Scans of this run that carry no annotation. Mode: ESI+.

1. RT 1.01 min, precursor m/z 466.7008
big peaks, over 50%: [226.9479]
mid-size peaks, 15 to 50%: [106.9536, 158.9625, 216.9237, 242.2809, 243.2867, 319.7989, 362.9306, 365.1563, 403.4744, 428.8584, 429.8067, 430.9137, 431.2683, 442.1963, 442.2884, 443.7249, 459.1432, 464.3340]
small peaks, up to 15%: [270.2798, 271.3145, 289.9286, 314.3460, 450.5032, 463.2541, 466.7014]

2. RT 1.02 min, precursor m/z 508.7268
big peaks, over 50%: [224.9147, 235.1327, 256.2610, 257.2704, 338.1201, 341.3734, 424.8336, 459.2754, 490.9990, 506.5652]
mid-size peaks, 15 to 50%: [107.9622, 142.1213, 153.1221, 186.9242, 226.9470, 227.9749, 229.0758, 229.1572, 256.3005, 279.1879, 284.2969, 285.2886, 334.7805, 336.9138, 347.2997, 350.8865, 390.9666, 424.1613]

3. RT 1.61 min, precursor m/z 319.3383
big peaks, over 50%: [162.9716, 240.9855]
mid-size peaks, 15 to 50%: [180.9823]
small peaks, up to 15%: [89.0727, 147.9555, 157.0988, 163.0195, 164.9714, 165.9674, 179.9730, 181.0129, 181.9806, 182.9978, 185.0482, 193.0088, 213.9261, 214.1241, 218.9789, 227.0164, 239.0840, 241.9911, 242.8741, 242.9793, 243.1688, 260.0078, 263.1230, 280.8747, 317.2002]

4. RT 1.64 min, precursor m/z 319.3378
big peaks, over 50%: [162.9721, 240.9861]
mid-size peaks, 15 to 50%: [164.9683, 180.9827, 241.9913, 242.9827, 258.9993]
small peaks, up to 15%: [117.9642, 123.9629, 152.9910, 163.9745, 172.0251, 182.9753, 188.1251, 188.9447, 208.9468, 210.9811, 218.8554, 219.0703, 219.9754, 231.1606, 250.0055, 257.9745, 260.9907, 282.0199, 285.9162, 292.2291, 302.2115]

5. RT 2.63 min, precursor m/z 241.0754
big peaks, over 50%: [162.9720, 180.9817]
small peaks, up to 15%: [89.8697, 113.0557, 130.0380, 130.0834, 155.1032, 156.0041, 161.9626, 162.1120, 163.9730, 165.0540, 165.0949, 167.1003, 170.9106, 171.0173, 180.1099, 181.0511, 182.0753, 185.8916, 198.9258, 198.9905, 202.9281, 203.1039, 221.1491, 223.1599, 227.1069, 231.1338]

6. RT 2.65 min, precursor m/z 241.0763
big peaks, over 50%: [162.9720]
mid-size peaks, 15 to 50%: [180.9819]
small peaks, up to 15%: [97.9941, 100.9390, 107.9641, 121.1042, 134.9832, 147.9508, 152.9861, 162.9357, 162.9992, 163.9772, 164.9712, 179.9755, 182.1282, 192.9837, 196.1395, 203.1143, 210.1215, 216.9603, 220.0192, 234.0612, 239.0742]

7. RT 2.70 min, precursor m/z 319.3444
big peaks, over 50%: [162.9726]
mid-size peaks, 15 to 50%: [180.9841, 240.9848]
small peaks, up to 15%: [55.9234, 122.0583, 124.0825, 164.9199, 164.9674, 196.8670, 206.0795, 214.0446, 226.0509, 227.1772, 239.9174, 241.0189, 241.9852, 242.9869, 255.0633, 276.8988, 279.0300, 303.0782]

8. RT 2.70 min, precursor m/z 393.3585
big peaks, over 50%: [150.0246, 157.8925, 158.8968, 233.1543, 236.0099, 241.0931, 317.0717, 318.2208, 319.2163, 378.1477]
mid-size peaks, 15 to 50%: [142.9971, 149.0267, 168.9200, 212.0348, 267.0350, 391.2331]

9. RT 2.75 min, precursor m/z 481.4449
big peaks, over 50%: [97.0644, 132.9806, 173.0701, 214.9917, 245.8777, 273.0844, 292.1829, 322.0266, 323.1273, 329.2366, 340.9172, 345.0963, 346.0395, 355.0251, 365.0415, 371.9781, 380.6515, 388.1065, 390.0375, 403.0017, 403.1169, 419.9656, 422.9804, 479.2477]

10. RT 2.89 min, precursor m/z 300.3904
big peaks, over 50%: [140.1422, 141.1473, 143.9363, 151.1480, 157.0787, 162.9726, 171.0839, 185.0315, 213.1549, 216.0611, 222.0779, 222.1134, 225.2173, 237.0905, 240.9844, 242.0768, 242.1449, 244.7310, 247.0605, 252.2048, 256.1133, 259.9521, 279.0521, 298.0386, 298.1260]
mid-size peaks, 15 to 50%: [163.0269, 163.9785, 211.0915]

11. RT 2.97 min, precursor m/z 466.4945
big peaks, over 50%: [412.2826, 430.2958]
mid-size peaks, 15 to 50%: [337.2511, 413.2803, 431.2925, 448.3015, 449.3105]
small peaks, up to 15%: [95.0843, 128.0609, 143.0892, 159.1172, 187.0769, 213.1642, 214.1684, 224.1542, 225.1630, 235.0591, 241.1555, 259.1293, 274.1100, 293.2437, 319.2386, 345.1021, 352.1200, 369.9949, 396.0872, 415.1170, 450.3083]

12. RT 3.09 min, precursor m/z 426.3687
big peaks, over 50%: [308.1724]
mid-size peaks, 15 to 50%: [115.0469, 167.0870, 172.0873, 174.0355, 175.0844, 183.1207, 191.1391, 199.1468, 210.0870, 240.0596, 241.0070, 265.1074, 277.1475, 286.9653, 299.1628, 301.9086, 309.1736, 310.1809, 319.1800, 337.2568, 351.0470, 359.0706, 363.1684, 385.1678, 407.0017, 412.2725, 424.1986]

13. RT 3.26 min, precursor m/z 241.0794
big peaks, over 50%: [162.9723]
mid-size peaks, 15 to 50%: [109.1001, 127.1102, 155.1056, 179.1053, 180.9845, 197.1167, 203.1023]
small peaks, up to 15%: [95.0500, 110.0995, 119.0844, 130.0708, 133.0971, 137.0952, 144.8970, 151.1117, 161.0965, 163.9740, 164.9639, 174.0605, 189.0775, 225.1468, 237.0743]

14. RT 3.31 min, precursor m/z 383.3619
big peaks, over 50%: [203.1020]
mid-size peaks, 15 to 50%: [204.1066, 221.1131, 268.2614]
small peaks, up to 15%: [100.0811, 128.1044, 131.0444, 142.1183, 153.1287, 161.0993, 173.2196, 181.1206, 195.1036, 199.9897, 200.9504, 219.1709, 223.1200, 237.2290, 265.1301, 304.9730, 305.1291, 309.1467, 314.6709, 323.1308, 326.2112, 340.1393, 364.1491]

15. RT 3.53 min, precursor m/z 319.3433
big peaks, over 50%: [162.9718]
mid-size peaks, 15 to 50%: [180.9811, 240.9867]
small peaks, up to 15%: [131.0813, 157.0842, 160.1315, 165.0562, 165.1303, 169.0424, 172.0306, 182.9741, 201.1288, 203.0212, 206.0033, 209.1454, 225.1405, 239.0949, 241.9840, 242.9866, 245.0745, 251.0982, 251.1802, 258.0477, 263.1260, 277.1385, 281.1546]

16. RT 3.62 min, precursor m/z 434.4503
big peaks, over 50%: [359.2198]
mid-size peaks, 15 to 50%: [137.0948, 139.0917, 149.0545, 149.0958, 156.9896, 165.0218, 177.0966, 207.0901, 213.1849, 232.1024, 236.1610, 239.1672, 257.0643, 275.1254, 275.1613, 281.1417, 299.0472, 303.1872, 332.9895, 335.0332, 359.1553, 369.6581, 373.1439, 387.0861, 387.1773, 404.2111, 431.2055]

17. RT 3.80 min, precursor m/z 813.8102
big peaks, over 50%: [229.0731, 297.1358, 555.3185]
mid-size peaks, 15 to 50%: [211.0629, 247.0848, 279.1259, 280.1278, 315.1451, 451.2334, 556.3237]
small peaks, up to 15%: [199.0606, 212.0642, 215.0558, 230.0770, 239.0963, 243.0880, 267.1204, 281.1287, 295.1216, 298.1392, 303.1526, 316.1517, 383.1716, 418.2276, 453.2399, 519.3013, 557.3200, 561.3414]

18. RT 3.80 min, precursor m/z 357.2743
big peaks, over 50%: [281.1707]
mid-size peaks, 15 to 50%: [282.1722]
small peaks, up to 15%: [121.0607, 207.0978, 211.0598, 229.0712, 235.1292, 263.1578, 279.1237, 297.1336]

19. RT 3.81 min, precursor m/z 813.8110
big peaks, over 50%: [211.0624, 229.0733, 279.1262, 297.1360, 555.3200]
mid-size peaks, 15 to 50%: [247.0828, 298.1383, 315.1456, 383.1741, 417.2240, 451.2361, 556.3223, 557.3193]
small peaks, up to 15%: [181.0517, 199.0595, 212.0662, 225.0755, 230.0763, 239.0930, 248.0881, 257.0999, 283.1212, 303.1526, 313.1303, 316.1513, 384.1801, 452.2366, 519.2969]

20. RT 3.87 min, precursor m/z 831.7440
big peaks, over 50%: [437.1911]
mid-size peaks, 15 to 50%: [438.1938]
small peaks, up to 15%: [262.0392, 308.1777, 405.1505, 417.2254, 426.1989, 427.2324, 428.1939, 439.1984, 491.2719, 559.8101, 577.3004]

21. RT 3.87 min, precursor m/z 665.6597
big peaks, over 50%: [75.0758, 138.1053, 172.0357, 194.0165, 195.0739, 200.1056, 205.0048, 207.1013, 218.9877, 223.0582, 229.0715, 241.1775, 276.2645, 357.2044, 362.1669, 369.1719, 393.1616, 413.2700, 435.1200, 437.1899, 449.2244, 536.2457, 585.0693, 614.2299, 620.2957, 662.2183, 663.3197]
mid-size peaks, 15 to 50%: [171.0844]

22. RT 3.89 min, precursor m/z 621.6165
big peaks, over 50%: [111.0795, 147.9971, 152.0746, 207.0985, 231.0696, 259.0651, 274.0960, 291.0560, 327.1616, 343.0788, 356.2612, 363.1219, 365.1305, 366.1559, 367.2171, 378.1300, 387.0661, 392.8265, 409.2148, 438.1929, 464.2568, 484.5693, 526.2661, 528.7935, 547.0778, 565.0153, 579.2267, 619.3967]

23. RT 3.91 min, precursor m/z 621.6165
big peaks, over 50%: [172.0305, 221.1130, 226.9503, 235.9162, 269.1245, 281.1678, 288.1033, 321.1929, 354.1124, 363.1181, 365.1191, 365.2826, 385.8613, 394.0579, 422.0782, 437.1896, 455.0846, 456.9330, 459.1901, 463.1299, 560.1163, 578.8005, 592.2241, 604.2745, 610.9795]

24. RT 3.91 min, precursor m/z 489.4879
big peaks, over 50%: [101.0051, 105.0667, 148.0845, 211.0597, 213.1004, 249.0056, 261.1446, 264.0919, 269.1571, 288.9175, 296.9927, 332.1726, 333.9447, 369.9179, 385.2830, 390.1807, 413.2822, 419.8818, 430.2939, 449.2540, 451.2216]
mid-size peaks, 15 to 50%: [331.1703]

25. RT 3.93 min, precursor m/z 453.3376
big peaks, over 50%: [101.0051, 279.1229, 450.2814, 451.2858]
mid-size peaks, 15 to 50%: [105.0687, 111.0417, 151.0750, 182.0640, 211.0605, 212.0675, 225.0686, 235.1374, 256.9650, 264.1208, 274.1222, 280.1310, 283.1129, 289.0780, 290.0282, 307.0956, 315.1466, 327.1758, 339.6779, 344.0449, 389.9604, 407.1964, 415.8385, 416.2078]

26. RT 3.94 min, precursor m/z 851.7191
big peaks, over 50%: [437.1908]
mid-size peaks, 15 to 50%: [438.1983]
small peaks, up to 15%: [439.1974, 449.6588, 453.1635, 555.9139, 717.0432, 723.4353]

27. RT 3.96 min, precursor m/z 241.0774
big peaks, over 50%: [162.9713]
mid-size peaks, 15 to 50%: [180.9826]
small peaks, up to 15%: [59.8885, 84.0183, 98.9814, 105.0666, 107.0728, 109.0981, 120.0794, 124.9910, 131.0172, 144.0368, 149.1270, 151.1482, 152.9861, 164.9638, 167.9804, 179.1064, 182.9816, 195.1709, 223.1292, 223.1664, 223.9473, 227.2288, 234.0795, 239.0958, 239.1491, 239.1758]

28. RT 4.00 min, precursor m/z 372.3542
big peaks, over 50%: [254.2437, 268.2619]
mid-size peaks, 15 to 50%: [101.0030, 117.0656, 146.0618, 149.0736, 171.1545, 187.1028, 194.9431, 196.0977, 198.1875, 212.2006, 214.9183, 216.1112, 216.9955, 223.2057, 248.2930, 258.0664, 259.1704, 277.2175, 291.1982, 292.9272, 295.1284, 299.1600, 299.1910, 319.1772, 328.1913, 357.2040]

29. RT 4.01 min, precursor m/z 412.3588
big peaks, over 50%: [410.2036]
mid-size peaks, 15 to 50%: [119.0857, 226.2148, 308.1673]
small peaks, up to 15%: [114.0879, 129.0726, 132.0099, 148.9910, 155.1026, 159.1155, 170.1482, 179.9409, 200.9846, 212.9433, 227.2204, 245.1893, 261.1603, 281.1373, 282.9017, 309.1679, 310.1778, 311.1796, 319.0848, 322.1275, 329.0895, 332.9741, 334.8831, 404.9906]

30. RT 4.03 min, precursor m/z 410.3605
big peaks, over 50%: [226.2130, 308.1717]
mid-size peaks, 15 to 50%: [107.0830, 111.1191, 144.1036, 162.9726, 175.1498, 189.0115, 193.2131, 207.0952, 221.1183, 239.0925, 251.1395, 251.9432, 262.2158, 262.2738, 262.9284, 272.9304, 290.1225, 301.9851, 308.2448, 309.1702, 310.1690, 352.2829, 363.1058, 372.0710, 390.2819, 408.2704]

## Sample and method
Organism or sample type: Cyanobacteria
MS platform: maXis
Study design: A library of chromatographic fractions from cyanobacteria collections was profiled by LC-MS/MS for molecular networking and natural product discovery. Runs are plate-well fractions plus DMSO and solvent blanks; no treatment comparison is designed.
Preparation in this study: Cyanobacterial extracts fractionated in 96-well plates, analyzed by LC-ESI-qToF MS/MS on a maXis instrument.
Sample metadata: method: LC-ESI-qToF MS/MS, maXis
Dataset: Cyanobacteria
